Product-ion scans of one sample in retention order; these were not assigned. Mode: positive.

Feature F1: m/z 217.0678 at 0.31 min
strong (>30%): 144.102
medium (5-30%): 70.067 84.082 140.070
weak (<5%): 96.045

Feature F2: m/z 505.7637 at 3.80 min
strong (>30%): 120.081
medium (5-30%): 86.097 121.085 147.112 199.107 215.139 227.103 249.122 258.145 267.149 276.156 277.117 373.208 474.255

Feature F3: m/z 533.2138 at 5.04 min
strong (>30%): 142.938
medium (5-30%): 413.271 415.242 417.238 418.237 435.247 465.252 483.260 530.345 531.352 533.213
weak (<5%): 355.265

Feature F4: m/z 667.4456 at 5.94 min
strong (>30%): 353.200 371.210
medium (5-30%): 335.188 354.201 372.214

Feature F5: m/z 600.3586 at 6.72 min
strong (>30%): 577.342 578.345 595.352
medium (5-30%): 559.335 575.329 579.350 596.351 597.366
weak (<5%): 279.233 575.286

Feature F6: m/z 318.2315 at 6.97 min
strong (>30%): 81.073 83.086 95.087 97.103 107.085 109.103 121.101 123.116 133.101 146.996 147.116 149.132 161.131 309.171

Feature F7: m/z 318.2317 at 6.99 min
strong (>30%): 93.070 95.086 107.085 109.102 121.102 147.118 161.136 175.146 303.216

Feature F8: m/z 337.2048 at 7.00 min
strong (>30%): 319.193 337.205
medium (5-30%): 320.199
weak (<5%): 115.975 257.105 335.185

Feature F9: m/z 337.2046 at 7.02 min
strong (>30%): 319.195 337.205
medium (5-30%): 320.193
weak (<5%): 110.975 323.193 335.187

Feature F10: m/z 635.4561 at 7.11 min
strong (>30%): 337.204 355.216
medium (5-30%): 242.286 338.210 356.219
weak (<5%): 339.194 635.449

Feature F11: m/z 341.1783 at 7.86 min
strong (>30%): 341.178
weak (<5%): 111.984 128.988 137.024 146.994 189.041 223.061 229.073 241.075 251.097 263.059

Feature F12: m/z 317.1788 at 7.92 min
strong (>30%): 317.178
medium (5-30%): 128.986 245.108
weak (<5%): 95.086 97.968 146.995 175.027 189.042 203.059 205.085 258.112 279.128 297.137

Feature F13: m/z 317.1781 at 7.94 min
strong (>30%): 317.179
medium (5-30%): 97.968 110.975 115.980 128.988 146.995 217.078 279.130 284.132
weak (<5%): 124.990 189.042 259.120

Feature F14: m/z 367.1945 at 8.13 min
strong (>30%): 367.195
medium (5-30%): 227.060 255.097
weak (<5%): 105.003 115.979 169.052 181.055 307.122 341.160

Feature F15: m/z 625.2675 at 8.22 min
strong (>30%): 622.030
medium (5-30%): 540.007 558.016 623.031 625.268

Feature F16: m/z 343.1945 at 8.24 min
strong (>30%): 343.195
medium (5-30%): 141.021 183.034

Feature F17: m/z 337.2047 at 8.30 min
strong (>30%): 337.204
medium (5-30%): 130.997 140.987 143.004 157.016 167.005 167.034 169.014 170.997 174.987 185.010 189.004 205.013 319.194

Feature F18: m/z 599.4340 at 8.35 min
strong (>30%): 337.205
medium (5-30%): 279.231 319.195 338.207 355.216
weak (<5%): 320.196

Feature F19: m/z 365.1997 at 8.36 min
strong (>30%): 337.205
medium (5-30%): 319.193 320.194 338.207 355.216 356.222
weak (<5%): 339.209

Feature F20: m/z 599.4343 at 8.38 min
strong (>30%): 319.195 337.204
medium (5-30%): 279.229 338.209 355.215
weak (<5%): 320.199

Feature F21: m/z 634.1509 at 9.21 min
strong (>30%): 358.070 634.151
medium (5-30%): 223.065 225.061 287.007 299.062 300.064 301.056 355.073 356.071 357.070 359.065 372.099 374.098

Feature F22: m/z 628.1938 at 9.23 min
strong (>30%): 223.063 285.010 299.062 355.070 356.070
medium (5-30%): 167.056 224.065 225.044 266.998 281.052 300.061 357.068 359.029 371.101

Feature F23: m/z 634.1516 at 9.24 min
strong (>30%): 357.070 634.148
medium (5-30%): 223.064 225.062 285.008 286.011 287.010 300.060 301.058 302.061 356.077 358.068 361.018 631.407

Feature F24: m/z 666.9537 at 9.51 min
strong (>30%): 87.045 650.607
medium (5-30%): 664.452

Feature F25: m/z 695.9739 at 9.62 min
strong (>30%): 87.045 203.129

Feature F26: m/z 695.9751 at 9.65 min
strong (>30%): 87.046 203.127
medium (5-30%): 81.031 204.134 675.443

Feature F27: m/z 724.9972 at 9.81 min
strong (>30%): 87.045
medium (5-30%): 145.083 175.132 203.128 229.140 261.168 389.251 467.312 496.328 704.465 704.977 721.470

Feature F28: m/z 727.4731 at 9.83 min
strong (>30%): 725.504 725.837 727.475
medium (5-30%): 87.045 203.129 409.774 704.464 704.979
weak (<5%): 380.245 417.247 447.299

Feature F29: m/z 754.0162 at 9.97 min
strong (>30%): 87.045
medium (5-30%): 88.050 117.091 145.084 203.126 399.232 649.414 733.987

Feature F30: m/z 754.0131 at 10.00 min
strong (>30%): 87.046
medium (5-30%): 117.089 200.124

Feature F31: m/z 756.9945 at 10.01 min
strong (>30%): 756.996
medium (5-30%): 87.044 203.125 733.491

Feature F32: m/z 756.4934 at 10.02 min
strong (>30%): 756.495
medium (5-30%): 87.045
weak (<5%): 203.125 204.133 261.168

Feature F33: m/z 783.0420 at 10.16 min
strong (>30%): 87.046 203.129
medium (5-30%): 117.092 175.135 233.172 762.508 765.502

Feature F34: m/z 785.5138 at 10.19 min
strong (>30%): 785.518
medium (5-30%): 87.047 203.125 261.168 782.192 783.186
weak (<5%): 200.120 783.521

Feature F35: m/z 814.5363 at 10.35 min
strong (>30%): 814.537
medium (5-30%): 87.045 200.118 203.130 591.378

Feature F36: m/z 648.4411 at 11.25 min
strong (>30%): 648.445
medium (5-30%): 158.964 226.950 438.286 447.291 621.421 646.935
weak (<5%): 186.124 216.924 313.195 389.253 467.308 563.378 564.391

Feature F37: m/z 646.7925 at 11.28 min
strong (>30%): 117.090 175.130 226.951 233.175 409.256 438.288 447.291 496.335 505.332 564.379 621.427
medium (5-30%): 331.200

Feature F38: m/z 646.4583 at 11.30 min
strong (>30%): 90.979 117.091 158.962 226.951 313.197 380.242 389.244 447.298 505.343 563.378 621.414
medium (5-30%): 175.126 438.290 467.304

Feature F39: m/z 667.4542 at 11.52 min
strong (>30%): 226.951 667.454
medium (5-30%): 87.045 90.977 158.964 186.123 351.232 351.723 380.251 409.270 438.293 447.287 505.339
weak (<5%): 175.133

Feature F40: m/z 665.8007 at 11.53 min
strong (>30%): 158.964 226.951
medium (5-30%): 87.046 90.979 117.092 175.130 311.290 467.315 496.843 505.338 663.431

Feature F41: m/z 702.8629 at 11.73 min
strong (>30%): 158.964 226.950
medium (5-30%): 90.977 218.919 294.941 298.986 355.068 359.028 362.924 430.914 699.485 699.993
weak (<5%): 227.953

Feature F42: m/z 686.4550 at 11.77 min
strong (>30%): 686.453
medium (5-30%): 87.046 158.964 216.921 226.951 438.290 667.794 671.116 684.452
weak (<5%): 341.197 380.251 505.337 667.458 679.470

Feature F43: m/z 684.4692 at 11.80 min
strong (>30%): 87.045 90.976 158.964 175.038 203.127 226.948 262.177 417.241 505.335 525.358 670.776 671.120

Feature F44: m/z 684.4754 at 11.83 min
strong (>30%): 87.045 90.977 158.965 203.127 226.950 243.940 447.291 666.640
medium (5-30%): 670.791

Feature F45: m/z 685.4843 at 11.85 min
strong (>30%): 158.966 226.953 243.939 311.013 331.209 467.818 525.349 563.389 621.407 683.452
medium (5-30%): 162.996 423.259 447.290 467.309

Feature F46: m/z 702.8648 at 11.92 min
strong (>30%): 226.951
medium (5-30%): 87.047 158.964 227.958 298.974 362.930 699.455 699.969

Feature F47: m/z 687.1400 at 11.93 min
strong (>30%): 687.140
medium (5-30%): 87.046 158.965 226.949 409.268 438.292 438.792 447.295 525.349
weak (<5%): 175.134 380.249 496.836 563.379 621.420

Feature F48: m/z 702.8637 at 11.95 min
strong (>30%): 226.951
medium (5-30%): 90.977 158.964 162.999 227.954 265.967 294.937 362.924 430.911 699.453

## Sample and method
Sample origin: Mus musculus
MS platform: maXis
Preparation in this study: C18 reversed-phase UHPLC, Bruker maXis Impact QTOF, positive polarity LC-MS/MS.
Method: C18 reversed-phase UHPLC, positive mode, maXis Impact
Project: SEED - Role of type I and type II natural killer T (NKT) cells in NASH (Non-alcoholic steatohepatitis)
